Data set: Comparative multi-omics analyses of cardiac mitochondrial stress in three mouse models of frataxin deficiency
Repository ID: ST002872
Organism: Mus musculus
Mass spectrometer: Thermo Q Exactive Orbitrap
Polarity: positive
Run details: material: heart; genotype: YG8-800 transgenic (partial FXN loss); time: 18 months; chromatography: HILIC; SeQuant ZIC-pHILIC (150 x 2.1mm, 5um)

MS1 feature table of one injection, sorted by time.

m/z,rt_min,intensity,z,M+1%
83.063,6.21,4.0e4,-,-
153.066,6.21,3.1e4,-,-
143.118,6.21,2.8e4,-,-
239.127,6.21,2.6e4,-,-
760.219,6.21,2.4e4,1,41
82.052,6.23,2.6e5,-,-
229.136,6.23,1.3e5,-,-
84.057,6.23,5.2e4,-,-
129.102,6.23,4.8e4,-,-
257.980,6.23,4.7e4,-,-
125.083,6.23,4.1e4,-,-
241.053,6.23,3.7e4,-,-
392.287,6.23,3.6e4,-,-
137.046,6.25,2.6e5,-,-
267.110,6.25,1.0e5,-,-
146.019,6.25,6.8e4,-,-
316.080,6.25,5.2e4,-,-
213.159,6.25,5.1e4,-,-
758.220,6.25,4.6e4,-,-
469.301,6.25,3.0e4,-,-
234.133,6.25,2.7e4,-,-
184.108,6.25,2.4e4,-,-
139.050,6.27,2.7e5,1,9
121.039,6.27,1.6e5,-,-
142.086,6.27,1.4e5,-,-
70.065,6.27,1.4e5,-,-
318.191,6.27,1.2e5,1,25
72.080,6.27,1.2e5,-,-
144.927,6.27,1.0e5,-,-
292.035,6.27,4.2e4,-,-
200.175,6.27,2.8e4,-,-
217.107,6.27,2.5e4,-,-
74.096,6.29,2.0e5,-,-
139.098,6.29,1.4e5,-,-
402.212,6.29,8.0e4,1,31
233.113,6.29,4.3e4,-,-
207.081,6.29,4.1e4,-,-
316.067,6.29,3.1e4,-,-
72.079,6.29,2.8e4,-,-
398.070,6.29,2.4e4,-,-
225.090,6.31,2.8e4,-,-
229.999,6.31,2.7e4,-,-
288.030,6.31,2.4e4,-,-
120.102,6.34,1.6e5,-,-
155.118,6.34,2.8e4,-,-
194.138,6.34,2.7e4,-,-
126.066,6.36,4.0e4,-,-
130.050,6.36,2.5e4,-,-
82.052,6.38,2.6e5,-,-
166.123,6.38,1.2e5,-,-
185.057,6.38,3.6e4,-,-
184.068,6.38,2.8e4,-,-
276.180,6.40,2.9e4,-,-
246.086,6.40,2.3e4,-,-
200.054,6.42,2.6e5,1,7
175.002,6.42,2.4e5,1,6
181.010,6.42,1.5e5,-,-
225.083,6.42,1.4e5,1,10
244.089,6.42,1.1e5,-,-
204.123,6.42,8.2e4,-,-
138.043,6.42,4.8e4,-,-
241.061,6.42,3.5e4,-,-
219.134,6.42,2.7e4,-,-
279.069,6.42,2.7e4,-,-
160.025,6.42,2.3e4,-,-
203.062,6.44,3.2e5,1,11
195.099,6.44,7.8e4,-,-
192.105,6.44,7.1e4,-,-
202.991,6.44,6.5e4,-,-
295.066,6.44,5.8e4,-,-
186.054,6.44,3.8e4,-,-
231.084,6.44,3.5e4,-,-
196.983,6.44,2.3e4,-,-
294.096,6.44,2.3e4,-,-
136.062,6.47,3.4e5,-,-
184.057,6.47,2.6e5,-,-
102.066,6.47,1.1e5,-,-
200.034,6.47,6.2e4,-,-
164.107,6.47,4.3e4,-,-
121.072,6.47,3.1e4,-,-
209.102,6.47,2.9e4,-,-
215.103,6.49,2.8e4,-,-
220.045,6.49,2.3e4,-,-
210.149,6.51,1.0e5,-,-
109.076,6.51,2.5e4,-,-
225.033,6.53,1.1e5,-,-
178.086,6.53,8.9e4,-,-
131.118,6.53,2.6e4,-,-
86.024,6.53,2.3e4,-,-
168.065,6.56,3.5e4,-,-
182.081,6.58,3.0e5,1,9
247.004,6.60,1.6e5,1,15
112.050,6.60,1.3e5,-,-
168.946,6.60,5.8e4,-,-
228.098,6.60,3.5e4,-,-
286.996,6.60,2.6e4,-,-
250.080,6.60,2.5e4,-,-
146.980,6.62,4.4e4,-,-
277.103,6.62,3.4e4,-,-
406.164,6.62,2.8e4,-,-
299.085,6.62,2.6e4,-,-
234.917,6.62,2.5e4,-,-
262.981,6.62,2.5e4,-,-
222.005,6.65,4.3e4,-,-
186.995,6.65,3.8e4,-,-
200.997,6.65,3.5e4,-,-
72.081,6.65,3.1e4,-,-
189.123,6.65,2.9e4,-,-
208.133,6.65,2.7e4,-,-
169.061,6.67,1.4e5,1,10
202.155,6.67,1.2e5,1,11
213.123,6.67,3.9e4,-,-
140.071,6.67,3.2e4,-,-
186.124,6.69,1.2e5,1,17
166.077,6.69,3.9e4,-,-
244.111,6.69,2.8e4,-,-
88.112,6.69,2.4e4,-,-
258.170,6.71,2.1e5,1,14
190.155,6.71,7.9e4,-,-
219.170,6.71,5.0e4,-,-
165.102,6.71,3.2e4,-,-
274.139,6.71,2.3e4,-,-
352.061,6.73,6.8e4,1,27
295.027,6.73,5.6e4,-,-
328.223,6.73,5.1e4,-,-
457.119,6.73,3.2e4,-,-
151.137,6.73,2.4e4,-,-
178.122,6.76,4.1e5,-,-
304.222,6.76,1.5e5,1,16
144.081,6.76,1.5e5,-,-
207.170,6.76,1.1e5,-,-
207.112,6.76,7.7e4,-,-
311.085,6.76,7.5e4,1,26
292.053,6.76,7.3e4,-,-
270.058,6.76,5.3e4,-,-
167.083,6.76,4.3e4,-,-
241.049,6.76,3.9e4,-,-
226.024,6.76,3.7e4,-,-
268.008,6.76,3.6e4,-,-
316.014,6.76,3.0e4,-,-
759.221,6.76,2.9e4,-,-
284.146,6.76,2.8e4,-,-
118.065,6.78,1.6e5,-,-
289.103,6.78,1.0e5,1,26
397.111,6.78,6.4e4,-,-
190.086,6.78,6.2e4,-,-
250.043,6.78,4.6e4,-,-
131.049,6.78,3.5e4,-,-
421.137,6.78,3.3e4,-,-
85.027,6.78,2.8e4,-,-
416.142,6.78,2.7e4,-,-
77.073,6.78,2.6e4,-,-
434.064,6.78,2.3e4,-,-
98.058,6.80,2.6e5,-,-
103.054,6.80,7.0e4,-,-
149.060,6.80,6.7e4,-,-
250.051,6.80,5.4e4,-,-
255.091,6.80,3.9e4,-,-
248.076,6.80,2.9e4,-,-
396.051,6.80,2.3e4,-,-
188.032,6.80,2.2e4,-,-
134.129,6.82,1.0e5,-,-
199.001,6.82,8.9e4,-,-
336.042,6.82,6.2e4,-,-
139.084,6.82,5.5e4,-,-
117.102,6.82,5.4e4,-,-
172.116,6.82,4.8e4,-,-
134.117,6.82,4.6e4,-,-
198.168,6.82,3.5e4,-,-
250.017,6.82,3.3e4,-,-
146.081,6.82,2.5e4,-,-
149.023,6.82,2.3e4,-,-
148.097,6.84,1.8e5,-,-
148.982,6.84,1.5e5,-,-
193.155,6.84,1.3e5,-,-
85.028,6.84,1.3e5,-,-
179.126,6.84,5.1e4,-,-
190.008,6.84,3.3e4,-,-
192.102,6.84,3.1e4,-,-
360.069,6.84,3.0e4,-,-
116.107,6.86,1.0e5,-,-
188.128,6.86,3.1e4,-,-
191.164,6.86,2.6e4,-,-
144.982,6.88,9.1e4,-,-
152.070,6.88,6.4e4,-,-
180.102,6.88,6.2e4,-,-
329.006,6.91,7.0e4,-,-
106.086,6.91,4.4e4,-,-
85.026,6.91,4.2e4,-,-
279.191,6.93,1.4e5,-,-
84.064,6.95,2.7e5,-,-
132.096,6.95,8.0e4,-,-
216.058,6.95,7.2e4,-,-
684.202,6.95,3.4e4,-,-
432.270,6.97,4.2e5,1,25
102.091,6.97,1.9e5,-,-
242.079,6.97,1.6e5,-,-
126.055,6.97,1.6e5,-,-
162.112,6.97,7.7e4,-,-
389.150,6.97,7.4e4,-,-
